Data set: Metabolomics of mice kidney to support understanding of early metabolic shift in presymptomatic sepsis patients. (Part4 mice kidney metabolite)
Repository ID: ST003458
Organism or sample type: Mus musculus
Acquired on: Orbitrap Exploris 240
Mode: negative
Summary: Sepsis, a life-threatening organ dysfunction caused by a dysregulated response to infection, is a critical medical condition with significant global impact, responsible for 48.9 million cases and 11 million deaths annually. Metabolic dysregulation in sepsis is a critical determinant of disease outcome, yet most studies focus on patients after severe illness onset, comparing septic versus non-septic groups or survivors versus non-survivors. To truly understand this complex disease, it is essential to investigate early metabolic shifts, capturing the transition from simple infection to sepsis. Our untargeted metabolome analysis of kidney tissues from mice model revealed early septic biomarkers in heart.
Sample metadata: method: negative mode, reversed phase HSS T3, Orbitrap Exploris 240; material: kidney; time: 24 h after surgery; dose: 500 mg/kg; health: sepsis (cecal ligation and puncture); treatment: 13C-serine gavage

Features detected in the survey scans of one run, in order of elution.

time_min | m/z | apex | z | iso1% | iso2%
5.81 | 507.131 | 4.6e5 | 1 | 25 | -
5.81 | 543.108 | 4.0e5 | 1 | 23 | 31
5.81 | 162.982 | 2.4e5 | - | - | -
5.81 | 317.020 | 1.8e5 | - | - | -
5.81 | 331.141 | 1.7e5 | - | - | -
5.81 | 350.172 | 1.3e5 | - | - | -
5.82 | 466.223 | 5.7e5 | 1 | 29 | -
5.82 | 382.101 | 4.2e5 | - | - | -
5.82 | 230.997 | 3.4e5 | - | - | -
5.82 | 329.183 | 2.1e5 | - | - | -
5.82 | 380.031 | 2.0e5 | - | - | -
5.82 | 380.182 | 1.8e5 | 1 | 28 | -
5.82 | 491.273 | 1.6e5 | - | - | -
5.82 | 370.002 | 1.3e5 | - | - | -
5.82 | 542.241 | 1.2e5 | - | - | -
5.82 | 699.369 | 1.2e5 | - | - | -
5.82 | 386.204 | 1.2e5 | - | - | -
5.82 | 377.183 | 9.9e4 | - | - | -
5.83 | 272.162 | 4.4e5 | - | - | -
5.83 | 348.160 | 3.7e5 | - | - | -
5.83 | 823.467 | 2.3e5 | 2 | 77 | -
5.83 | 443.176 | 2.0e5 | - | - | -
5.83 | 365.160 | 1.8e5 | - | - | -
5.83 | 560.775 | 1.5e5 | 2 | 97 | -
5.83 | 226.120 | 1.5e5 | - | - | -
5.83 | 578.217 | 1.5e5 | - | - | -
5.83 | 759.390 | 1.5e5 | - | - | -
5.83 | 505.288 | 1.4e5 | - | - | -
5.83 | 316.151 | 1.4e5 | - | - | -
5.83 | 274.141 | 1.2e5 | - | - | -
5.83 | 392.179 | 1.0e5 | - | - | -
5.84 | 456.294 | 3.6e5 | - | - | -
5.84 | 332.032 | 2.5e5 | - | - | -
5.84 | 402.178 | 2.2e5 | - | - | -
5.84 | 400.170 | 1.9e5 | - | - | -
5.84 | 500.236 | 9.3e4 | - | - | -
5.84 | 338.136 | 9.2e4 | - | - | -
5.85 | 245.114 | 6.0e5 | - | - | -
5.85 | 859.417 | 5.2e5 | 1 | 43 | 11
5.85 | 344.182 | 4.1e5 | - | - | -
5.85 | 366.015 | 3.6e5 | - | - | -
5.85 | 434.121 | 2.7e5 | - | - | -
5.85 | 549.235 | 2.5e5 | - | - | -
5.85 | 227.104 | 2.5e5 | - | - | -
5.85 | 457.190 | 2.3e5 | - | - | -
5.85 | 355.987 | 2.0e5 | - | - | -
5.85 | 741.427 | 1.9e5 | - | - | -
5.85 | 478.129 | 1.6e5 | - | - | -
5.85 | 473.187 | 1.6e5 | - | - | -
5.85 | 395.170 | 1.4e5 | - | - | -
5.85 | 298.141 | 1.1e5 | - | - | -
5.85 | 320.128 | 1.1e5 | - | - | -
5.85 | 929.449 | 9.1e4 | - | - | -
5.87 | 512.213 | 6.9e5 | 1 | 20 | 34
5.87 | 658.300 | 6.5e5 | - | - | -
5.87 | 595.358 | 5.4e5 | 1 | 32 | -
5.87 | 291.020 | 3.8e5 | - | - | -
5.87 | 325.989 | 3.7e5 | - | - | -
5.87 | 423.225 | 3.6e5 | - | - | -
5.87 | 476.236 | 3.0e5 | - | - | -
5.87 | 512.113 | 2.8e5 | - | - | -
5.87 | 522.261 | 2.6e5 | - | - | -
5.87 | 300.041 | 2.6e5 | - | - | -
5.87 | 327.986 | 2.6e5 | - | - | -
5.87 | 318.149 | 2.4e5 | - | - | -
5.87 | 590.229 | 2.4e5 | - | - | -
5.87 | 371.230 | 2.1e5 | - | - | -
5.87 | 473.147 | 2.1e5 | - | - | -
5.87 | 342.052 | 1.9e5 | - | - | -
5.87 | 157.135 | 1.9e5 | - | - | -
5.87 | 420.235 | 1.9e5 | - | - | -
5.87 | 130.087 | 1.8e5 | - | - | -
5.87 | 343.198 | 1.7e5 | - | - | -
5.87 | 539.232 | 1.6e5 | 1 | 39 | -
5.87 | 380.230 | 1.5e5 | - | - | -
5.87 | 542.750 | 1.4e5 | - | - | -
5.87 | 450.248 | 1.4e5 | - | - | -
5.87 | 561.325 | 1.3e5 | - | - | -
5.87 | 290.013 | 1.2e5 | - | - | -
5.87 | 315.117 | 1.1e5 | - | - | -
5.87 | 369.037 | 1.1e5 | - | - | -
5.88 | 301.049 | 4.7e5 | 1 | 9 | 20
5.88 | 467.262 | 2.8e5 | 1 | 25 | -
5.88 | 456.168 | 2.6e5 | - | - | -
5.88 | 202.122 | 2.3e5 | - | - | -
5.88 | 326.997 | 2.3e5 | - | - | -
5.88 | 269.112 | 1.9e5 | - | - | -
5.88 | 688.311 | 1.6e5 | - | - | -
5.88 | 446.980 | 1.5e5 | - | - | -
5.88 | 873.991 | 1.4e5 | 1 | 57 | -
5.88 | 305.081 | 1.3e5 | - | - | -
5.88 | 328.994 | 1.3e5 | - | - | -
5.88 | 317.093 | 1.2e5 | - | - | -
5.88 | 344.051 | 1.1e5 | - | - | -
5.88 | 399.272 | 1.1e5 | - | - | -
5.88 | 293.017 | 1.1e5 | - | - | -
5.88 | 517.255 | 8.9e4 | - | - | -
5.89 | 486.178 | 4.6e5 | - | - | -
5.89 | 504.304 | 3.3e5 | - | - | -
5.89 | 522.156 | 3.3e5 | 1 | 22 | -
